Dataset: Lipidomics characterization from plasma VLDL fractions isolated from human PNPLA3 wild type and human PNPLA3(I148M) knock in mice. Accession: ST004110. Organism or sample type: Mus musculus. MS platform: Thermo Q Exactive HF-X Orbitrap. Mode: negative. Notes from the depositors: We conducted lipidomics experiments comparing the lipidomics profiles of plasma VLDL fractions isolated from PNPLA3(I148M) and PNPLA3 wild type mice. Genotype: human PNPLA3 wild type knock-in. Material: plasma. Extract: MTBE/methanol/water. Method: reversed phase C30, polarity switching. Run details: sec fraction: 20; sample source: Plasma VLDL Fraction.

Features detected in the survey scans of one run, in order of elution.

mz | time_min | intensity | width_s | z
470.9132 | 6.89 | 6.1e4 | 11 | -
236.9299 | 6.92 | 1.0e5 | 9 | -
460.8924 | 6.92 | 7.8e4 | 9 | -
239.0672 | 6.92 | 7.0e4 | 18 | -
586.8387 | 6.94 | 1.3e5 | 17 | -
201.0989 | 6.94 | 7.7e4 | 5 | -
504.8779 | 6.94 | 6.6e4 | 14 | -
574.8186 | 6.94 | 5.9e4 | 16 | -
793.6301 | 6.95 | 9.0e4 | 17 | -
284.9430 | 6.95 | 7.7e4 | 12 | -
301.5256 | 6.96 | 6.8e4 | 15 | -
249.1156 | 6.98 | 7.6e4 | 17 | -
490.8591 | 6.98 | 7.1e4 | 39 | -
686.7894 | 6.98 | 6.4e4 | 9 | -
626.8567 | 6.98 | 6.3e4 | 19 | -
514.8947 | 6.99 | 7.8e4 | 18 | -
346.8633 | 6.99 | 5.9e4 | 8 | -
249.2196 | 7.01 | 6.4e4 | 15 | -
346.9978 | 7.02 | 6.8e4 | 15 | -
244.1140 | 7.04 | 7.1e4 | 15 | -
384.9487 | 7.05 | 6.8e4 | 12 | -
605.8555 | 7.05 | 6.1e4 | 10 | -
245.9891 | 7.05 | 6.0e4 | 11 | -
331.9734 | 7.08 | 1.4e5 | 12 | -
540.8581 | 7.10 | 1.6e5 | 82 | -
508.8929 | 7.10 | 1.1e5 | 51 | -
248.8281 | 7.10 | 9.5e4 | 13 | -
212.9107 | 7.10 | 6.0e4 | 12 | -
224.9718 | 7.11 | 1.3e5 | 33 | -
571.8942 | 7.11 | 9.3e4 | 9 | -
376.0682 | 7.11 | 8.2e4 | 25 | -
480.9610 | 7.11 | 8.2e4 | 74 | -
236.9299 | 7.11 | 7.6e4 | 12 | -
256.9555 | 7.11 | 6.3e4 | 11 | -
248.9370 | 7.14 | 1.7e5 | 21 | -
486.9525 | 7.14 | 1.3e5 | 8 | -
494.8531 | 7.14 | 8.6e4 | 45 | -
267.0680 | 7.14 | 7.0e4 | 10 | -
362.9415 | 7.14 | 7.0e4 | 28 | -
692.7815 | 7.14 | 6.4e4 | 17 | -
301.5250 | 7.16 | 6.4e4 | 9 | -
670.8394 | 7.17 | 1.0e5 | 17 | -
299.0981 | 7.19 | 8.1e4 | 12 | -
838.9490 | 7.19 | 7.1e4 | 13 | -
573.8917 | 7.19 | 6.9e4 | 9 | -
343.1244 | 7.19 | 5.8e4 | 11 | -
737.5819 | 7.20 | 9.7e4 | 23 | -
589.9042 | 7.20 | 7.1e4 | 12 | -
666.8450 | 7.22 | 8.9e4 | 54 | -
200.9190 | 7.22 | 5.5e4 | 6 | -
582.8833 | 7.23 | 6.7e4 | 15 | -
588.8359 | 7.25 | 9.6e4 | 30 | -
587.9073 | 7.25 | 9.5e4 | 22 | -
686.7904 | 7.26 | 7.0e4 | 8 | -
267.0681 | 7.26 | 6.5e4 | 11 | -
517.9220 | 7.26 | 6.3e4 | 6 | -
201.0990 | 7.26 | 5.8e4 | 12 | -
762.6028 | 7.28 | 1.2e5 | 36 | 1
688.7874 | 7.28 | 1.1e5 | 54 | -
744.5995 | 7.28 | 6.9e4 | 9 | -
748.6218 | 7.28 | 5.6e4 | 11 | -
735.5834 | 7.29 | 1.7e5 | 33 | -
793.6307 | 7.29 | 1.1e5 | 41 | -
256.9555 | 7.29 | 9.0e4 | 39 | -
619.8710 | 7.29 | 7.0e4 | 10 | -
346.9977 | 7.29 | 7.0e4 | 7 | -
474.9077 | 7.29 | 6.9e4 | 9 | -
585.9102 | 7.29 | 6.7e4 | 29 | -
598.9227 | 7.32 | 8.2e4 | 39 | -
346.8847 | 7.32 | 7.9e4 | 42 | -
248.9279 | 7.32 | 7.2e4 | 6 | -
575.8886 | 7.32 | 6.8e4 | 5 | -
602.9164 | 7.32 | 6.7e4 | 15 | -
522.9105 | 7.33 | 9.6e4 | 46 | -
602.8546 | 7.35 | 1.1e5 | 30 | -
650.8321 | 7.35 | 6.9e4 | 6 | -
605.8560 | 7.36 | 7.3e4 | 7 | -
814.6027 | 7.38 | 1.8e5 | 38 | 1
224.9750 | 7.38 | 1.1e5 | 18 | -
623.8656 | 7.38 | 7.5e4 | 29 | -
472.9118 | 7.38 | 7.1e4 | 15 | -
556.8717 | 7.39 | 1.0e5 | 18 | -
572.8220 | 7.39 | 8.0e4 | 29 | -
242.1767 | 7.39 | 6.7e4 | 7 | -
247.7950 | 7.41 | 8.8e4 | 71 | -
794.6340 | 7.41 | 7.0e4 | 13 | -
245.9890 | 7.41 | 6.7e4 | 15 | -
490.8591 | 7.42 | 8.1e4 | 28 | -
844.9494 | 7.42 | 8.0e4 | 12 | -
470.9137 | 7.42 | 6.6e4 | 25 | -
330.1120 | 7.42 | 6.0e4 | 6 | -
686.7904 | 7.42 | 5.7e4 | 19 | -
236.9299 | 7.44 | 8.3e4 | 29 | -
262.9898 | 7.45 | 8.1e4 | 47 | -
688.9581 | 7.45 | 7.4e4 | 18 | -
229.0081 | 7.45 | 6.6e4 | 14 | -
237.0759 | 7.45 | 6.3e4 | 6 | -
372.1142 | 7.47 | 1.0e5 | 84 | -
249.2141 | 7.48 | 1.0e5 | 14 | -
253.1451 | 7.48 | 9.5e4 | 20 | -
249.9638 | 7.48 | 7.8e4 | 10 | -
239.0672 | 7.48 | 7.3e4 | 7 | -
317.0968 | 7.48 | 6.2e4 | 6 | -
212.9107 | 7.50 | 7.9e4 | 28 | -
573.8913 | 7.50 | 6.9e4 | 18 | -
590.8333 | 7.50 | 6.2e4 | 9 | -
209.1543 | 7.51 | 6.2e4 | 8 | -
519.9195 | 7.51 | 6.1e4 | 9 | -
230.0415 | 7.53 | 8.6e4 | 53 | -
607.8524 | 7.53 | 8.6e4 | 73 | -
660.8177 | 7.53 | 6.9e4 | 15 | -
650.8318 | 7.54 | 7.5e4 | 16 | -
692.7814 | 7.54 | 7.4e4 | 23 | -
735.5830 | 7.56 | 1.6e5 | 26 | 1
294.9540 | 7.56 | 9.3e4 | 49 | -
514.8943 | 7.56 | 8.3e4 | 61 | -
494.8531 | 7.56 | 7.2e4 | 27 | -
743.5963 | 7.57 | 9.8e4 | 42 | -
506.8725 | 7.57 | 9.7e4 | 14 | -
212.8819 | 7.57 | 8.7e4 | 15 | -
249.9632 | 7.57 | 6.9e4 | 9 | -
250.9808 | 7.57 | 5.6e4 | 7 | -
224.9741 | 7.58 | 1.3e5 | 15 | -
600.9198 | 7.58 | 8.4e4 | 75 | -
534.8670 | 7.58 | 6.5e4 | 7 | -
540.8342 | 7.60 | 5.9e4 | 15 | -
353.9549 | 7.61 | 9.4e4 | 61 | -
505.9036 | 7.61 | 6.3e4 | 14 | -
460.8921 | 7.61 | 6.0e4 | 28 | -
267.0678 | 7.63 | 7.3e4 | 12 | -
544.8486 | 7.63 | 5.6e4 | 16 | -
748.6213 | 7.64 | 6.0e4 | 12 | -
504.8773 | 7.66 | 7.9e4 | 40 | -
472.9114 | 7.66 | 6.1e4 | 13 | -
508.8693 | 7.66 | 5.5e4 | 11 | -
359.1085 | 7.67 | 7.3e4 | 11 | -
376.0682 | 7.67 | 6.6e4 | 37 | -
248.8302 | 7.69 | 1.1e5 | 40 | -
249.9639 | 7.69 | 1.0e5 | 11 | -
540.9243 | 7.69 | 7.5e4 | 27 | -
367.1356 | 7.69 | 6.7e4 | 11 | -
571.8942 | 7.70 | 6.8e4 | 10 | -
325.1846 | 7.72 | 8.1e4 | 34 | -
346.8846 | 7.72 | 6.3e4 | 20 | -
607.8522 | 7.72 | 6.1e4 | 10 | -
346.9978 | 7.73 | 7.0e4 | 23 | -
299.0982 | 7.73 | 6.1e4 | 8 | -
284.9429 | 7.75 | 6.9e4 | 20 | -
212.8817 | 7.75 | 6.0e4 | 9 | -
623.8653 | 7.76 | 6.6e4 | 11 | -
237.0758 | 7.76 | 5.8e4 | 14 | -
248.9495 | 7.78 | 2.2e5 | 23 | -
249.1194 | 7.78 | 1.0e5 | 78 | -
378.9326 | 7.79 | 7.3e4 | 19 | -
362.9418 | 7.81 | 7.7e4 | 15 | -
250.9807 | 7.82 | 7.9e4 | 26 | -
534.8669 | 7.82 | 5.6e4 | 12 | -
248.9377 | 7.83 | 1.2e5 | 11 | -
600.9194 | 7.85 | 7.1e4 | 16 | -
359.1086 | 7.85 | 6.9e4 | 5 | -
650.8311 | 7.85 | 6.2e4 | 12 | -
666.8452 | 7.85 | 6.0e4 | 11 | -
668.8427 | 7.86 | 7.5e4 | 18 | -
715.6131 | 7.86 | 6.8e4 | 7 | -
763.6054 | 7.86 | 6.6e4 | 17 | -
542.8539 | 7.88 | 6.2e4 | 14 | -
248.8285 | 7.89 | 1.1e5 | 12 | -
692.7810 | 7.89 | 6.7e4 | 11 | -
248.9273 | 7.89 | 5.7e4 | 11 | -
287.0698 | 7.89 | 5.7e4 | 7 | -
299.0983 | 7.91 | 6.5e4 | 4 | -
343.1244 | 7.92 | 6.5e4 | 40 | -
245.9891 | 7.94 | 8.6e4 | 35 | -
229.0083 | 7.94 | 6.6e4 | 5 | -
231.0483 | 7.94 | 5.6e4 | 8 | -
244.1140 | 7.95 | 7.2e4 | 9 | -
349.8740 | 7.95 | 5.7e4 | 10 | -
236.9299 | 7.97 | 8.5e4 | 18 | -
249.9633 | 7.98 | 9.4e4 | 6 | -
301.5244 | 8.00 | 6.2e4 | 6 | -
249.1178 | 8.01 | 8.8e4 | 47 | -
253.1447 | 8.01 | 7.3e4 | 6 | -
249.0142 | 8.04 | 7.0e4 | 7 | -
460.8921 | 8.04 | 6.2e4 | 10 | -
242.1766 | 8.06 | 9.0e4 | 60 | -
554.9390 | 8.07 | 7.1e4 | 6 | -
249.2197 | 8.07 | 6.5e4 | 9 | -
372.1276 | 8.07 | 5.6e4 | 25 | -
357.1168 | 8.09 | 6.0e4 | 13 | -
249.2138 | 8.10 | 9.7e4 | 13 | -
424.8890 | 8.10 | 7.4e4 | 38 | -
249.9639 | 8.11 | 9.0e4 | 19 | -
249.1204 | 8.13 | 7.8e4 | 8 | -
688.9579 | 8.13 | 7.0e4 | 29 | -
294.9539 | 8.13 | 6.8e4 | 6 | -
508.8940 | 8.20 | 6.2e4 | 15 | -
773.6429 | 8.20 | 6.2e4 | 10 | -
393.9438 | 8.22 | 9.2e4 | 11 | -
212.9649 | 8.22 | 8.1e4 | 27 | -
587.9066 | 8.22 | 7.2e4 | 4 | -
636.8779 | 8.22 | 6.8e4 | 5 | -
582.8827 | 8.22 | 6.5e4 | 9 | -
247.7947 | 8.23 | 8.3e4 | 42 | -
793.6300 | 8.25 | 8.9e4 | 14 | -
584.8415 | 8.25 | 6.1e4 | 14 | -
467.9484 | 8.25 | 5.6e4 | 6 | -
668.8423 | 8.26 | 6.6e4 | 18 | -
250.1605 | 8.28 | 9.1e4 | 44 | -
838.9489 | 8.28 | 9.1e4 | 48 | -
208.0726 | 8.28 | 8.8e4 | 107 | -
670.8378 | 8.28 | 5.5e4 | 14 | -
249.0144 | 8.29 | 1.1e5 | 11 | -
621.8675 | 8.31 | 8.2e4 | 25 | -
369.1032 | 8.31 | 7.8e4 | 11 | -
367.1356 | 8.32 | 6.3e4 | 16 | -
480.9614 | 8.32 | 5.6e4 | 12 | -
590.8981 | 8.34 | 8.9e4 | 55 | -
243.0605 | 8.34 | 8.6e4 | 108 | -
299.0981 | 8.34 | 8.0e4 | 32 | -
376.0680 | 8.34 | 7.2e4 | 30 | -
357.1168 | 8.34 | 6.3e4 | 7 | -
773.6425 | 8.34 | 6.2e4 | 10 | -
634.8815 | 8.35 | 8.7e4 | 11 | -
690.7836 | 8.35 | 7.2e4 | 22 | -
250.9805 | 8.35 | 6.8e4 | 27 | -
844.9488 | 8.37 | 8.4e4 | 39 | -
573.8912 | 8.37 | 7.8e4 | 19 | -
486.9524 | 8.37 | 7.7e4 | 20 | -
582.8826 | 8.37 | 6.6e4 | 13 | -
598.9218 | 8.37 | 6.3e4 | 11 | -
585.9103 | 8.37 | 5.9e4 | 6 | -
571.8932 | 8.37 | 5.7e4 | 7 | -
249.9638 | 8.38 | 1.5e5 | 9 | -
602.8537 | 8.38 | 1.1e5 | 13 | -
212.9107 | 8.38 | 8.8e4 | 32 | -
506.8725 | 8.38 | 8.7e4 | 7 | -
607.8521 | 8.38 | 6.8e4 | 11 | -
736.5864 | 8.38 | 6.7e4 | 14 | -
396.8919 | 8.38 | 6.7e4 | 12 | -
793.6300 | 8.39 | 1.2e5 | 10 | -
359.1082 | 8.39 | 9.7e4 | 35 | -
253.1451 | 8.39 | 9.0e4 | 17 | -
762.6026 | 8.39 | 7.7e4 | 15 | -
638.8134 | 8.39 | 7.6e4 | 15 | -
362.9416 | 8.39 | 6.7e4 | 19 | -
540.9240 | 8.41 | 1.2e5 | 20 | -
249.9639 | 8.41 | 1.0e5 | 10 | -
294.9540 | 8.41 | 7.8e4 | 16 | -
548.9486 | 8.41 | 7.2e4 | 21 | -
346.9975 | 8.44 | 8.6e4 | 42 | -
343.1241 | 8.44 | 7.5e4 | 18 | -
330.1120 | 8.44 | 7.1e4 | 24 | -
460.8920 | 8.44 | 6.2e4 | 15 | -
248.9495 | 8.45 | 2.2e5 | 66 | -
224.9698 | 8.45 | 1.2e5 | 40 | -
231.0485 | 8.48 | 5.6e4 | 22 | -
284.9429 | 8.50 | 8.6e4 | 12 | -
236.9299 | 8.53 | 7.5e4 | 18 | -
636.8780 | 8.54 | 6.4e4 | 14 | -
571.8938 | 8.54 | 5.7e4 | 6 | -
378.9188 | 8.59 | 1.9e5 | 6 | -
325.1845 | 8.59 | 8.8e4 | 29 | -
267.0680 | 8.59 | 7.8e4 | 19 | -
393.9435 | 8.59 | 6.8e4 | 17 | -
372.1276 | 8.59 | 5.9e4 | 18 | -
201.0989 | 8.60 | 7.4e4 | 79 | -
399.9603 | 8.60 | 6.7e4 | 9 | -
248.7305 | 8.62 | 1.5e5 | 13 | -
384.9486 | 8.62 | 7.7e4 | 78 | -
372.1143 | 8.63 | 1.1e5 | 23 | -
756.9456 | 8.63 | 6.3e4 | 7 | -
248.8307 | 8.65 | 9.3e4 | 13 | -
249.2138 | 8.65 | 8.9e4 | 15 | -
573.8917 | 8.65 | 6.8e4 | 5 | -
638.8132 | 8.65 | 6.4e4 | 16 | -
249.9635 | 8.70 | 9.2e4 | 18 | -
245.9890 | 8.70 | 9.1e4 | 48 | -
472.9117 | 8.70 | 7.7e4 | 6 | -
249.1207 | 8.72 | 8.0e4 | 14 | -
256.9556 | 8.72 | 7.5e4 | 7 | -
424.8890 | 8.72 | 5.7e4 | 15 | -
249.1167 | 8.73 | 9.7e4 | 11 | -
249.0096 | 8.75 | 1.4e5 | 23 | -
210.8839 | 8.78 | 5.6e4 | 29 | -
514.9212 | 8.79 | 6.0e4 | 24 | -
737.5243 | 8.81 | 9.0e4 | 4 | -
393.9436 | 8.82 | 5.7e4 | 7 | -
736.5205 | 8.84 | 1.1e5 | 5 | -
472.9361 | 8.85 | 8.3e4 | 27 | -
236.9295 | 8.87 | 1.3e5 | 7 | -
250.9807 | 8.87 | 9.4e4 | 10 | -
267.0681 | 8.90 | 7.8e4 | 23 | -
362.9415 | 8.90 | 7.6e4 | 18 | -
378.9324 | 8.90 | 5.8e4 | 15 | -
262.9897 | 8.91 | 7.6e4 | 36 | -
838.9493 | 8.91 | 6.1e4 | 10 | -
642.8071 | 8.93 | 7.2e4 | 17 | -
331.9731 | 8.94 | 1.5e5 | 25 | -
294.9539 | 8.96 | 7.3e4 | 9 | -
602.8542 | 8.97 | 9.0e4 | 8 | -
372.1141 | 8.99 | 7.6e4 | 14 | -
576.8823 | 9.00 | 8.4e4 | 13 | -
640.8105 | 9.00 | 7.4e4 | 34 | -
343.1241 | 9.01 | 8.4e4 | 40 | -
253.1447 | 9.01 | 8.0e4 | 7 | -
299.0981 | 9.03 | 7.1e4 | 6 | -
582.8823 | 9.06 | 6.1e4 | 12 | -
582.9091 | 9.07 | 9.3e4 | 75 | -
201.0990 | 9.09 | 9.2e4 | 29 | -
249.1171 | 9.09 | 8.9e4 | 38 | -
353.9549 | 9.09 | 8.2e4 | 48 | -
552.9426 | 9.09 | 7.5e4 | 35 | -
294.9540 | 9.09 | 7.3e4 | 15 | -
250.9806 | 9.10 | 6.4e4 | 7 | -
610.8428 | 9.12 | 1.1e5 | 48 | -
369.8786 | 9.12 | 9.4e4 | 30 | -
301.5251 | 9.12 | 7.1e4 | 11 | -
484.9549 | 9.13 | 9.4e4 | 68 | -
466.9447 | 9.13 | 6.5e4 | 12 | -
247.7947 | 9.15 | 8.7e4 | 27 | -
242.1766 | 9.15 | 7.8e4 | 5 | -
284.9430 | 9.15 | 7.1e4 | 17 | -
250.1603 | 9.16 | 8.4e4 | 16 | -
384.9486 | 9.16 | 6.2e4 | 6 | -
642.8077 | 9.21 | 7.7e4 | 6 | -
253.1447 | 9.21 | 6.8e4 | 9 | -
224.9700 | 9.22 | 1.4e5 | 51 | -
330.1122 | 9.22 | 6.0e4 | 22 | -
231.0484 | 9.22 | 5.7e4 | 20 | -
248.7306 | 9.24 | 1.2e5 | 45 | -
372.1139 | 9.24 | 7.3e4 | 6 | -
534.9318 | 9.28 | 8.5e4 | 45 | -
212.9647 | 9.30 | 6.3e4 | 5 | -
249.2193 | 9.31 | 7.3e4 | 19 | -
424.8888 | 9.32 | 7.1e4 | 27 | -
325.1845 | 9.34 | 8.0e4 | 23 | -
280.0900 | 9.35 | 5.7e4 | 9 | -
287.0696 | 9.35 | 5.5e4 | 5 | -
244.1140 | 9.37 | 9.1e4 | 37 | -
284.9430 | 9.37 | 6.3e4 | 7 | -
357.1167 | 9.38 | 6.3e4 | 4 | -
248.9280 | 9.41 | 7.7e4 | 4 | -
362.9413 | 9.41 | 7.0e4 | 17 | -
301.5265 | 9.41 | 6.4e4 | 8 | -
256.9555 | 9.43 | 7.4e4 | 10 | -
658.8203 | 9.44 | 6.2e4 | 10 | -
224.9708 | 9.46 | 1.3e5 | 15 | -
248.8299 | 9.46 | 9.3e4 | 42 | -
355.0871 | 9.46 | 7.9e4 | 6 | -
245.9891 | 9.46 | 7.9e4 | 36 | -
540.9237 | 9.46 | 5.8e4 | 15 | -
634.8819 | 9.46 | 5.7e4 | 7 | -
376.0680 | 9.47 | 7.8e4 | 51 | -
642.8073 | 9.47 | 6.6e4 | 20 | -
814.6023 | 9.49 | 7.6e4 | 7 | -
304.9143 | 9.49 | 6.1e4 | 10 | -
369.8784 | 9.50 | 7.1e4 | 9 | -
242.1766 | 9.52 | 8.4e4 | 22 | -
299.0980 | 9.52 | 7.7e4 | 32 | -
357.0646 | 9.53 | 6.7e4 | 14 | -
372.1279 | 9.53 | 5.6e4 | 7 | -
208.0726 | 9.55 | 8.7e4 | 58 | -
247.7949 | 9.58 | 7.7e4 | 28 | -
838.9491 | 9.59 | 8.8e4 | 30 | -
311.1695 | 9.61 | 7.3e4 | 17 | -
658.8201 | 9.61 | 7.1e4 | 11 | -
814.6014 | 9.61 | 6.6e4 | 7 | -
285.9091 | 9.61 | 6.5e4 | 10 | -
267.0680 | 9.62 | 9.2e4 | 20 | -
253.1448 | 9.62 | 5.9e4 | 11 | -
384.9487 | 9.64 | 8.3e4 | 36 | -
590.8976 | 9.64 | 7.8e4 | 13 | -
466.9450 | 9.64 | 7.4e4 | 19 | -
452.9232 | 9.65 | 1.1e5 | 99 | -
330.1123 | 9.65 | 7.0e4 | 6 | -
256.9556 | 9.65 | 6.0e4 | 8 | -
248.8263 | 9.67 | 8.7e4 | 16 | -
346.9976 | 9.67 | 8.0e4 | 55 | -
250.9805 | 9.67 | 7.2e4 | 7 | -
369.8788 | 9.70 | 7.2e4 | 7 | -
325.1845 | 9.71 | 8.6e4 | 28 | -
369.1033 | 9.71 | 6.8e4 | 16 | -
280.0899 | 9.73 | 6.5e4 | 7 | -
552.9427 | 9.76 | 7.9e4 | 27 | -
248.7309 | 9.77 | 1.2e5 | 19 | -
456.8982 | 9.77 | 7.2e4 | 13 | -
343.1241 | 9.77 | 6.4e4 | 22 | -
756.9452 | 9.77 | 5.5e4 | 17 | -
230.0414 | 9.79 | 7.3e4 | 41 | -
514.9212 | 9.80 | 5.5e4 | 11 | -
250.9806 | 9.83 | 6.6e4 | 7 | -
367.1353 | 9.83 | 5.9e4 | 4 | -
224.9691 | 9.87 | 1.4e5 | 22 | -
262.9897 | 9.87 | 8.7e4 | 43 | -
640.8105 | 9.87 | 7.1e4 | 13 | -
534.9313 | 9.89 | 5.9e4 | 13 | -
362.8763 | 9.90 | 7.8e4 | 6 | -
735.5822 | 9.92 | 5.9e4 | 8 | -
590.8981 | 9.92 | 5.7e4 | 9 | -
247.7949 | 9.93 | 8.4e4 | 29 | -
